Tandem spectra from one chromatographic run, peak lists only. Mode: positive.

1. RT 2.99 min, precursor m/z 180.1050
77.0356:12 77.0426:26 79.0574:26 91.0584:33 93.0693:21 93.0763:18 105.0705:100 106.0740:11 107.0753:13 108.0740:13 119.0728:12 119.0888:14 121.0834:15 121.1004:87 121.1095:28 122.0688:11 122.0946:25 122.1036:30 123.0857:12 123.1010:13 134.0957:26 135.1028:26 138.0876:12 140.0525:49 152.0611:22 162.0098:13 164.1057:14 164.1196:14

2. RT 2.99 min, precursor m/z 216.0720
115.0559:3 121.0885:4 127.0534:2 128.0614:2 128.0690:1 130.0640:2 144.0825:6 145.0884:7 145.0979:2 146.0927:2 146.1015:2 157.0898:1 158.0981:4 159.1053:7 170.0763:2 170.0901:5 172.0798:8 172.1141:5 173.0844:100 174.0836:8 174.0920:26 174.1221:2 187.1288:2 188.1042:2 198.0922:12 200.0741:2 200.1450:2 202.0992:1

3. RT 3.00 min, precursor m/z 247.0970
79.0587:4 93.0736:5 105.0717:4 108.0785:9 108.0851:9 117.0613:4 120.0806:8 123.0970:6 128.0685:6 132.0858:4 134.0982:4 135.0675:4 136.0751:100 137.0807:4 137.0887:6 152.0666:4 159.1106:9 160.0759:7 160.0822:5 160.1166:9 166.0571:4 172.1055:5 174.0984:6 187.1055:8 188.1470:7 190.0905:4 201.1073:6 202.1199:13

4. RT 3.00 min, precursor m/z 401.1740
70.0667:29 112.1114:34 114.0559:47 116.0770:28 125.0601:39 137.0967:26 142.1330:22 144.0642:22 147.0773:35 147.0879:32 157.1046:21 159.0868:35 169.1098:28 175.1261:22 177.0953:28 178.1177:21 178.1247:23 183.0464:31 184.0701:46 186.1390:24 189.0769:26 252.1508:23 272.0976:34 286.2071:23 300.1578:100 337.1992:46 358.2204:26 383.2216:22

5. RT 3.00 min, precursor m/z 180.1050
77.0366:9 77.0426:11 79.0520:31 79.0560:10 80.0563:8 91.0547:27 93.0693:22 103.0533:12 105.0697:100 105.0764:41 106.0626:10 107.0722:10 107.0854:14 108.0706:9 108.0842:12 117.0589:14 117.0709:13 120.0798:12 121.1019:77 121.1119:18 122.0974:85 123.0882:9 134.0907:16 134.0992:31 135.0977:32 140.0498:21 146.1000:8 152.0578:15

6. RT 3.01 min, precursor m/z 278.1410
88.0442:9 91.0552:7 105.0650:6 105.0711:6 107.0499:7 120.0818:7 121.0887:26 122.0961:12 123.1023:6 133.0653:37 135.0998:7 146.0993:8 147.0841:15 159.1052:22 160.1129:27 161.1201:7 164.1061:20 164.1156:15 186.1278:11 200.1514:7 201.0479:100 214.1582:6 218.1543:6 232.1795:6 242.1564:26 260.1664:85 261.1663:10 278.1424:7

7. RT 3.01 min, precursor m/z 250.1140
105.0387:9 109.0818:9 121.0879:26 121.0940:15 122.0969:12 135.1078:12 136.0761:15 136.1166:23 137.0821:10 146.0963:28 150.0944:18 159.1060:10 160.1122:24 161.1158:10 162.0930:11 162.1281:13 174.0924:31 175.0984:42 176.1114:11 176.1432:9 186.1303:12 192.1040:35 192.1138:12 204.1406:100 205.1341:9 205.1444:14 232.1325:17 232.1685:10

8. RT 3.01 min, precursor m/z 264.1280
108.0823:13 120.0822:28 121.0829:15 121.0905:17 121.1001:12 122.1016:17 132.0820:13 134.0953:18 135.1060:29 135.1131:13 136.0780:26 146.0956:19 148.1133:14 160.1142:30 173.1134:14 176.1408:51 176.1510:19 178.1259:14 190.1200:13 200.1448:24 204.1115:13 204.1394:35 218.1150:17 218.1526:100 218.1633:43 219.1572:49 228.1400:31 246.1527:21

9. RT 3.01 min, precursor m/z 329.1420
91.0535:19 93.0699:38 98.0977:38 104.1102:26 107.0871:37 109.0658:100 116.0702:25 116.0825:30 120.0806:98 123.0827:37 132.0610:21 134.0975:94 136.0754:20 137.0607:41 138.0974:20 150.0979:26 151.0733:22 154.1336:20 155.0699:68 162.0643:21 168.1051:26 210.1148:36 214.1668:28 228.1210:40 228.1335:22 253.1136:20 293.1867:20 312.1502:38

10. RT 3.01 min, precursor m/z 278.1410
88.0398:10 107.0528:9 120.0793:7 120.0882:11 121.0875:24 121.1005:10 122.0966:18 130.0558:9 133.0646:47 134.0982:8 146.0955:7 147.0775:8 147.0877:9 148.0803:8 159.1045:26 160.1119:41 160.1213:8 162.1335:8 164.1077:28 201.0469:100 201.0593:15 214.1575:11 214.1682:7 218.1526:9 232.1678:13 242.1558:28 260.1665:91 278.1371:10

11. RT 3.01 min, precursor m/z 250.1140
91.0556:11 120.0880:9 121.0896:33 122.0948:17 123.0975:11 134.0967:13 136.0773:14 137.0826:14 145.0939:11 146.0990:26 147.0993:13 148.0784:12 148.0890:10 150.0928:24 158.0953:19 160.1139:41 162.0909:20 162.1287:10 174.0946:44 175.1001:38 176.1041:10 176.1422:9 186.1302:9 189.1151:13 190.1201:12 192.1054:48 204.1398:100 214.1267:12

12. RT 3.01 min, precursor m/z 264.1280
95.0666:10 106.0650:9 107.0768:11 120.0803:10 121.0918:41 122.0970:16 123.0832:10 132.0854:14 134.0940:20 134.1012:15 135.0967:12 135.1039:12 136.0762:22 146.0973:17 159.1053:11 160.1074:12 160.1173:10 167.0856:12 174.1240:10 176.1438:58 178.1211:13 200.1472:12 204.1430:15 206.1163:15 218.1549:100 219.1496:17 228.1471:9 246.1454:15

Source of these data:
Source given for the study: cover crops
Preparation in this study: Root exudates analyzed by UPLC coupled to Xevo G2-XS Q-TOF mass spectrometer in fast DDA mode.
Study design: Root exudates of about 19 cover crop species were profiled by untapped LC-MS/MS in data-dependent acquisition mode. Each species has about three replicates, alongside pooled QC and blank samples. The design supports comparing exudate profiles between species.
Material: root exudate
Title: CoverCrop RootExudates LCMS/MS DDA
